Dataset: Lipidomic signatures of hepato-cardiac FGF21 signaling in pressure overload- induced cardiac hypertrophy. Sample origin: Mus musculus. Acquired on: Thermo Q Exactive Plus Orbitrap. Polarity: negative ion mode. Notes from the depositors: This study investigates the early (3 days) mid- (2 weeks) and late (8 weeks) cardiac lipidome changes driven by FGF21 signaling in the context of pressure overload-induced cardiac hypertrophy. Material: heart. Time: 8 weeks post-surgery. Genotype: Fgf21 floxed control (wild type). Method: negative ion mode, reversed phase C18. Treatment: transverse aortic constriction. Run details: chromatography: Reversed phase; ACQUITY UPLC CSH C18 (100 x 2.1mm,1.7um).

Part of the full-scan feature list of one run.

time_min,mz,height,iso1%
0.87,386.237,1.0e5,-
0.88,562.315,2.2e5,-
0.88,205.877,8.5e4,-
0.88,277.217,7.4e4,-
0.90,293.180,2.1e5,-
0.91,552.310,2.6e5,27
0.91,726.310,1.8e5,-
0.91,753.131,9.3e4,-
0.91,245.004,7.6e4,-
0.93,611.191,1.9e5,-
0.93,233.154,1.9e5,13
0.93,227.201,1.5e5,-
0.93,512.299,1.4e5,-
0.93,610.193,1.1e5,-
0.93,576.243,1.1e5,-
0.96,859.588,2.0e5,-
0.96,460.328,1.6e5,-
0.96,528.309,6.2e4,-
0.97,860.591,1.8e5,25
0.97,712.262,1.2e5,-
0.97,1027.601,7.1e4,-
0.97,762.600,7.1e4,-
0.99,504.310,3.5e5,-
0.99,253.217,1.6e5,-
0.99,678.309,1.5e5,-
0.99,1083.664,1.1e5,55
0.99,556.326,7.9e4,-
0.99,581.321,7.1e4,-
1.00,226.909,6.3e4,-
1.00,303.233,6.0e4,-
1.02,486.344,2.8e5,44
1.02,422.328,1.2e5,-
1.02,267.197,1.2e5,-
1.03,526.294,3.0e5,28
1.03,713.260,1.2e5,-
1.03,554.302,1.1e5,-
1.03,178.858,1.1e5,-
1.03,567.339,1.0e5,-
1.03,505.313,9.1e4,-
1.03,528.273,9.0e4,-
1.03,297.237,7.5e4,-
1.03,509.288,6.7e4,-
1.03,679.312,6.2e4,-
1.03,632.319,5.9e4,-
1.04,514.320,2.8e5,24
1.04,488.304,2.4e5,23
1.04,468.333,1.9e5,30
1.05,526.315,3.4e5,22
1.05,359.846,6.2e4,-
1.06,210.848,8.8e4,-
1.07,536.300,2.0e5,30
1.07,217.878,1.7e5,-
1.07,323.259,8.6e4,-
1.07,554.289,7.7e4,-
1.07,512.359,5.8e4,-
1.09,244.897,3.6e5,-
1.09,242.823,3.1e5,-
1.09,178.858,1.6e5,-
1.09,176.858,8.2e4,-
1.09,250.145,6.8e4,-
1.10,198.903,1.3e5,-
1.10,227.906,8.8e4,-
1.11,330.857,2.3e5,-
1.11,623.158,1.0e5,-
1.11,552.331,8.9e4,-
1.12,249.149,1.8e5,-
1.12,737.136,7.7e4,-
1.12,210.848,7.7e4,-
1.12,502.294,7.7e4,-
1.12,485.283,7.4e4,-
1.15,929.565,2.9e5,64
1.15,540.323,2.9e5,-
1.15,959.611,2.2e5,-
1.15,564.204,2.1e5,-
1.15,567.201,1.5e5,-
1.15,613.207,1.3e5,-
1.15,612.209,1.1e5,-
1.15,566.203,1.1e5,-
1.15,532.266,7.9e4,-
1.16,214.851,6.5e4,-
1.16,201.879,6.4e4,-
1.20,1061.679,1.7e5,-
1.20,624.352,7.2e4,-
1.23,654.308,4.0e5,40
1.23,688.261,3.8e5,71
1.23,480.300,3.4e5,-
1.23,557.321,2.9e5,24
1.23,643.253,1.2e5,-
1.23,762.600,1.0e5,45
1.23,444.333,9.6e4,-
1.23,209.003,7.3e4,-
1.23,397.031,6.7e4,-
1.23,271.021,5.9e4,-
1.24,158.081,3.4e5,-
1.24,530.302,2.8e5,43
1.24,608.318,1.2e5,-
1.24,839.619,1.1e5,70
1.25,264.161,8.0e4,-
1.25,536.300,6.9e4,-
1.25,273.017,6.6e4,-
1.25,511.040,5.9e4,-
1.27,299.259,1.3e5,-
1.28,158.892,3.4e5,-
1.28,592.362,1.6e5,44
1.28,295.228,1.0e5,-
1.28,488.360,5.9e4,-
1.29,470.349,1.5e5,-
1.29,506.325,1.2e5,-
1.29,176.858,7.0e4,-
1.31,599.321,5.8e4,-
1.33,390.269,3.8e5,-
1.33,584.357,1.7e5,22
1.36,180.858,2.4e5,-
1.36,195.854,7.0e4,-
1.36,307.265,6.8e4,-
1.36,192.855,6.6e4,-
1.37,524.336,3.6e5,25
1.37,248.826,3.2e5,-
1.37,200.850,1.9e5,-
1.37,197.856,9.1e4,-
1.38,242.823,3.4e5,-
1.38,174.860,1.3e5,-
1.38,204.878,7.3e4,-
1.40,171.884,1.4e5,-
1.42,526.352,3.5e5,24
1.42,494.326,5.8e4,-
1.45,201.879,7.3e4,-
1.48,161.893,3.2e5,-
1.49,334.856,3.1e5,-
1.49,218.877,1.1e5,-
1.49,205.877,7.7e4,-
1.50,158.885,2.5e5,-
1.50,466.294,1.5e5,27
1.50,341.884,7.7e4,-
1.54,198.864,2.6e5,-
1.54,178.858,1.6e5,-
1.54,212.849,1.2e5,-
1.54,301.866,6.6e4,-
1.55,333.857,3.1e5,-
1.55,217.878,2.4e5,-
1.55,330.857,2.4e5,16
1.55,335.857,2.2e5,-
1.55,177.859,1.5e5,-
1.55,161.912,1.2e5,-
1.55,210.848,9.7e4,-
1.56,184.889,3.2e5,-
1.57,245.895,3.3e5,-
1.57,161.893,3.2e5,-
1.57,207.878,1.2e5,-
1.58,245.824,3.4e5,-
1.58,338.858,2.0e5,-
1.60,216.853,2.5e5,-
1.60,210.848,9.5e4,-
1.61,202.856,1.3e5,-
1.61,197.851,8.4e4,-
1.61,176.858,8.1e4,-
1.62,184.863,1.2e5,-
1.62,228.853,6.0e4,-
1.64,241.825,6.9e4,-
1.64,297.244,6.2e4,-
1.65,198.903,2.4e5,-
1.65,247.824,1.1e5,-
1.67,652.383,1.0e5,-
1.70,682.340,3.7e5,38
1.70,716.293,3.3e5,-
1.70,717.291,3.1e5,48
1.70,585.352,3.1e5,25
1.70,558.333,2.3e5,34
1.70,762.601,1.6e5,30
1.70,636.350,1.4e5,29
1.70,839.619,1.1e5,-
1.70,355.020,9.6e4,-
1.70,640.293,7.2e4,-
1.70,819.216,6.6e4,-
1.70,820.215,6.1e4,-
1.70,365.025,6.1e4,-
1.71,859.588,3.8e5,74
1.71,283.264,2.2e5,-
1.71,508.330,2.1e5,30
1.71,186.998,7.7e4,-
1.71,447.028,7.1e4,-
1.71,152.996,6.5e4,-
1.72,671.286,1.1e5,35
1.72,212.997,6.7e4,-
1.76,188.887,3.9e5,-
1.76,187.888,3.7e5,-
1.76,594.378,3.1e5,32
1.76,564.331,1.5e5,39
1.80,427.159,2.9e5,-
1.80,225.124,2.8e5,-
1.80,327.233,2.4e5,-
1.80,443.153,1.8e5,24
1.80,505.113,1.1e5,-
1.80,502.114,8.5e4,-
1.80,580.235,6.0e4,-
1.80,499.115,5.9e4,-
1.87,330.857,2.6e5,-
1.87,176.858,7.8e4,-
1.90,160.973,7.4e4,-
1.90,210.848,7.1e4,-
